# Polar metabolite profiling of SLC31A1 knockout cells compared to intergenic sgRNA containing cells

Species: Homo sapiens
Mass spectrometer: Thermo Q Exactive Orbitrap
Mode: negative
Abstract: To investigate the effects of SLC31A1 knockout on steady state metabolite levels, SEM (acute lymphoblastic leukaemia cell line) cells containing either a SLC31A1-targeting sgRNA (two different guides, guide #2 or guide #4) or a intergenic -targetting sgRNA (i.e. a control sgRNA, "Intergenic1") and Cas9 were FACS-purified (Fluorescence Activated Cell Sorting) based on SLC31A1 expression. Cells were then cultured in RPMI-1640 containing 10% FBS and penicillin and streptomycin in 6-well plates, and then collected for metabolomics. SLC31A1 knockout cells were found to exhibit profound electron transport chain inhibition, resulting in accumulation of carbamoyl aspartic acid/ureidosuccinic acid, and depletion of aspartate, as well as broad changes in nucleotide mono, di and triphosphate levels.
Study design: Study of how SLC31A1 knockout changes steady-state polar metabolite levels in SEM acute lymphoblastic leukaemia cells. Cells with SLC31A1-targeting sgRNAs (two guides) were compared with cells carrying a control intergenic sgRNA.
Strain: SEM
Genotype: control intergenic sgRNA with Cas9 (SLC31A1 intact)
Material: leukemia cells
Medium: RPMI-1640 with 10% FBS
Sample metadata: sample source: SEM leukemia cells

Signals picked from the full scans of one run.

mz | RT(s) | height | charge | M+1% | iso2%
648.119 | 1088 | 1.1e5 | - | - | -
468.855 | 1088 | 1.0e5 | - | - | -
400.654 | 1088 | 1.0e5 | - | - | -
685.779 | 1089 | 1.2e6 | - | - | -
738.759 | 1089 | 1.2e6 | 1 | 10 | -
791.744 | 1089 | 9.7e5 | - | - | -
652.791 | 1089 | 8.6e5 | - | - | -
877.713 | 1089 | 4.8e5 | 1 | 24 | -
343.897 | 1089 | 4.5e5 | - | - | -
376.907 | 1089 | 4.1e5 | - | - | -
526.827 | 1089 | 3.7e5 | - | - | -
696.775 | 1089 | 2.4e5 | - | - | -
480.852 | 1089 | 2.4e5 | - | - | -
825.230 | 1089 | 2.0e5 | - | - | -
91.639 | 1089 | 2.0e5 | - | - | -
580.313 | 1089 | 1.7e5 | 2 | 97 | -
866.723 | 1089 | 1.5e5 | - | - | -
522.863 | 1089 | 1.4e5 | - | - | -
79.865 | 1089 | 1.4e5 | - | - | -
356.885 | 1089 | 1.3e5 | - | - | -
303.909 | 1089 | 1.3e5 | - | - | -
489.853 | 1089 | 1.1e5 | - | - | -
754.756 | 1089 | 1.1e5 | - | - | -
590.815 | 1089 | 1.1e5 | - | - | -
244.963 | 1089 | 1.0e5 | - | - | -
860.387 | 1089 | 9.9e4 | - | - | -
79.864 | 1089 | 9.1e4 | - | - | -
103.413 | 1089 | 8.9e4 | - | - | -
150.962 | 1089 | 8.7e4 | - | - | -
230.947 | 1089 | 8.5e4 | - | - | -
277.925 | 1090 | 8.5e5 | - | - | -
171.960 | 1090 | 8.3e5 | - | - | -
162.954 | 1090 | 5.0e5 | - | - | -
897.709 | 1090 | 4.0e5 | - | - | -
124.972 | 1090 | 2.8e5 | - | - | -
269.958 | 1090 | 2.4e5 | - | - | -
163.017 | 1090 | 2.0e5 | - | - | -
122.963 | 1090 | 1.8e5 | - | - | -
803.407 | 1090 | 1.7e5 | - | - | -
162.972 | 1090 | 1.2e5 | - | - | -
123.004 | 1090 | 1.0e5 | - | - | -
240.950 | 1090 | 9.7e4 | - | - | -
222.915 | 1090 | 9.2e4 | - | - | -
754.087 | 1091 | 3.8e5 | - | - | -
228.923 | 1091 | 3.8e5 | - | - | -
123.971 | 1091 | 3.3e5 | - | - | -
508.835 | 1091 | 2.6e5 | - | - | -
185.976 | 1091 | 2.5e5 | - | - | -
334.880 | 1091 | 2.0e5 | - | - | -
826.734 | 1091 | 2.0e5 | - | - | -
372.894 | 1091 | 1.9e5 | - | - | -
294.890 | 1091 | 1.8e5 | - | - | -
229.026 | 1091 | 1.7e5 | - | - | -
203.987 | 1091 | 1.6e5 | - | - | -
732.094 | 1092 | 3.9e5 | - | - | -
438.929 | 1092 | 2.5e5 | - | - | -
983.677 | 1092 | 2.3e5 | - | - | -
686.781 | 1092 | 1.5e5 | - | - | -
163.994 | 1092 | 1.2e5 | - | - | -
813.737 | 1092 | 1.2e5 | - | - | -
185.972 | 1092 | 1.1e5 | - | - | -
280.948 | 1092 | 1.0e5 | - | - | -
266.929 | 1093 | 2.3e5 | - | - | -
438.865 | 1093 | 9.2e4 | - | - | -
802.741 | 1095 | 3.6e5 | - | - | -
707.772 | 1095 | 1.3e5 | - | - | -
732.429 | 1095 | 1.2e5 | - | - | -
372.957 | 1096 | 2.0e5 | - | - | -
260.952 | 1096 | 1.5e5 | - | - | -
803.074 | 1096 | 1.5e5 | - | - | -
779.735 | 1100 | 1.9e5 | 1 | 19 | -
808.064 | 1100 | 1.0e5 | - | - | -
830.053 | 1100 | 1.0e5 | - | - | -
852.717 | 1100 | 9.9e4 | - | - | -
134.985 | 1100 | 8.5e4 | - | - | -
693.765 | 1101 | 2.9e5 | 1 | 16 | -
673.770 | 1101 | 2.2e5 | - | - | -
726.751 | 1101 | 2.1e5 | - | - | -
746.747 | 1101 | 1.9e5 | - | - | -
832.715 | 1101 | 1.8e5 | - | - | -
640.781 | 1101 | 1.7e5 | - | - | -
799.731 | 1101 | 1.5e5 | - | - | -
843.388 | 1101 | 8.4e4 | - | - | -
522.805 | 1103 | 3.1e5 | - | - | -
355.873 | 1103 | 3.0e5 | - | - | -
620.786 | 1103 | 1.9e5 | - | - | -
946.670 | 1103 | 1.7e5 | - | - | -
567.802 | 1103 | 1.5e5 | - | - | -
587.798 | 1103 | 1.2e5 | - | - | -
116.928 | 1103 | 9.1e4 | - | - | -
350.870 | 1104 | 1.1e6 | 1 | 4 | 6
456.834 | 1104 | 4.9e5 | - | - | -
408.855 | 1104 | 3.8e5 | - | - | -
628.773 | 1104 | 3.4e5 | - | - | -
840.706 | 1104 | 2.5e5 | - | - | -
375.869 | 1104 | 2.4e5 | - | - | -
734.737 | 1104 | 2.1e5 | - | - | -
701.752 | 1104 | 2.0e5 | - | - | -
681.756 | 1104 | 1.8e5 | - | - | -
754.736 | 1104 | 1.6e5 | - | - | -
595.784 | 1104 | 1.1e5 | - | - | -
648.768 | 1104 | 9.6e4 | - | - | -
807.717 | 1104 | 9.5e4 | - | - | -
787.722 | 1104 | 8.3e4 | - | - | -
310.878 | 1105 | 1.4e6 | 1 | 4 | 8
416.842 | 1105 | 9.8e5 | 1 | 7 | 5
562.800 | 1105 | 1.8e5 | - | - | -
856.680 | 1105 | 1.6e5 | - | - | -
284.898 | 1105 | 1.4e5 | - | - | -
689.743 | 1105 | 1.0e5 | 1 | 31 | -
656.754 | 1105 | 9.5e4 | - | - | -
636.760 | 1105 | 8.7e4 | - | - | -
795.707 | 1105 | 8.5e4 | - | - | -
644.746 | 1106 | 2.1e5 | - | - | -
750.714 | 1106 | 1.6e5 | - | - | -
363.860 | 1106 | 1.1e5 | - | - | -
288.895 | 1106 | 9.7e4 | - | - | -
383.856 | 1106 | 9.2e4 | - | - | -
664.742 | 1106 | 9.0e4 | - | - | -
472.808 | 1107 | 3.1e5 | - | - | -
538.779 | 1107 | 2.1e5 | - | - | -
424.829 | 1107 | 1.6e5 | - | - | -
246.904 | 1107 | 1.6e5 | - | - | -
766.688 | 1107 | 1.2e5 | - | - | -
872.653 | 1107 | 1.1e5 | - | - | -
578.774 | 1107 | 1.1e5 | - | - | -
477.810 | 1107 | 8.7e4 | - | - | -
432.921 | 1107 | 8.5e4 | - | - | -
432.816 | 1109 | 5.8e5 | 1 | 8 | 12
366.844 | 1109 | 5.3e5 | 1 | 4 | 14
554.755 | 1109 | 2.0e5 | - | - | -
660.720 | 1109 | 1.5e5 | - | - | -
180.932 | 1109 | 1.2e5 | - | - | -
782.662 | 1109 | 9.9e4 | - | - | -
594.747 | 1109 | 8.7e4 | - | - | -
326.852 | 1110 | 8.4e5 | 1 | 4 | 14
156.952 | 1110 | 2.7e5 | - | - | -
488.782 | 1110 | 2.0e5 | - | - | -
440.803 | 1110 | 1.1e5 | - | - | -
676.697 | 1110 | 1.1e5 | - | - | -
448.790 | 1111 | 4.3e5 | 1 | 11 | 18
140.940 | 1111 | 1.5e5 | - | - | -
570.729 | 1111 | 1.3e5 | - | - | -
304.870 | 1111 | 8.9e4 | - | - | -
260.880 | 1112 | 1.4e6 | 1 | 3 | 14
182.931 | 1112 | 9.6e5 | 1 | 3 | 8
382.818 | 1112 | 4.9e5 | - | - | -
161.958 | 1112 | 1.2e5 | - | - | -
692.670 | 1112 | 1.1e5 | - | - | -
384.816 | 1112 | 1.0e5 | - | - | -
342.826 | 1113 | 7.3e5 | - | - | -
464.764 | 1113 | 3.5e5 | - | - | -
200.942 | 1113 | 2.4e5 | - | - | -
504.756 | 1113 | 1.7e5 | - | - | -
72.970 | 1115 | 1.3e6 | - | - | -
194.908 | 1115 | 3.4e5 | - | - | -
276.854 | 1116 | 9.6e5 | 1 | 3 | 22
344.824 | 1116 | 1.5e5 | - | - | -
320.844 | 1116 | 1.2e5 | - | - | -
586.703 | 1116 | 1.2e5 | - | - | -
198.905 | 1117 | 8.0e5 | 1 | 3 | 15
154.915 | 1117 | 5.9e5 | - | - | -
398.792 | 1117 | 3.7e5 | - | - | -
480.737 | 1117 | 2.8e5 | - | - | -
97.984 | 1117 | 1.7e5 | - | - | -
162.948 | 1117 | 1.3e5 | - | - | -
400.790 | 1117 | 1.1e5 | - | - | -
216.916 | 1117 | 1.0e5 | - | - | -
74.968 | 1117 | 1.0e5 | - | - | -
156.913 | 1117 | 9.3e4 | - | - | -
358.800 | 1118 | 5.0e5 | - | - | -
292.828 | 1118 | 3.4e5 | - | - | -
119.002 | 1118 | 1.5e5 | - | - | -
520.730 | 1118 | 1.5e5 | - | - | -
360.797 | 1118 | 1.4e5 | - | - | -
482.735 | 1118 | 1.2e5 | - | - | -
336.818 | 1118 | 1.1e5 | - | - | -
374.774 | 1119 | 1.7e5 | - | - | -
141.974 | 1119 | 1.2e5 | - | - | -
602.676 | 1119 | 1.2e5 | - | - | -
294.826 | 1119 | 9.2e4 | - | - | -
414.766 | 1121 | 2.4e5 | - | - | -
496.711 | 1121 | 1.6e5 | - | - | -
618.653 | 1121 | 8.6e4 | - | - | -
94.993 | 1122 | 4.4e5 | - | - | -
156.908 | 1122 | 2.7e5 | - | - | -
160.910 | 1122 | 8.8e4 | - | - | -
158.909 | 1122 | 8.5e4 | - | - | -
162.960 | 1123 | 9.6e5 | - | - | -
228.932 | 1123 | 3.1e5 | - | - | -
350.870 | 1123 | 1.7e5 | - | - | -
466.762 | 1123 | 9.4e4 | - | - | -
94.993 | 1128 | 4.8e5 | - | - | -
100.986 | 1132 | 1.0e6 | - | - | -
310.878 | 1140 | 3.4e5 | - | - | -
350.870 | 1140 | 2.4e5 | - | - | -
432.816 | 1140 | 2.4e5 | - | - | -
416.842 | 1140 | 2.2e5 | - | - | -
334.896 | 1140 | 1.5e5 | - | - | -
472.808 | 1140 | 9.8e4 | - | - | -
456.834 | 1140 | 9.7e4 | - | - | -
94.993 | 1157 | 5.3e5 | - | - | -
94.993 | 1161 | 5.0e5 | - | - | -
94.993 | 1194 | 5.7e5 | - | - | -
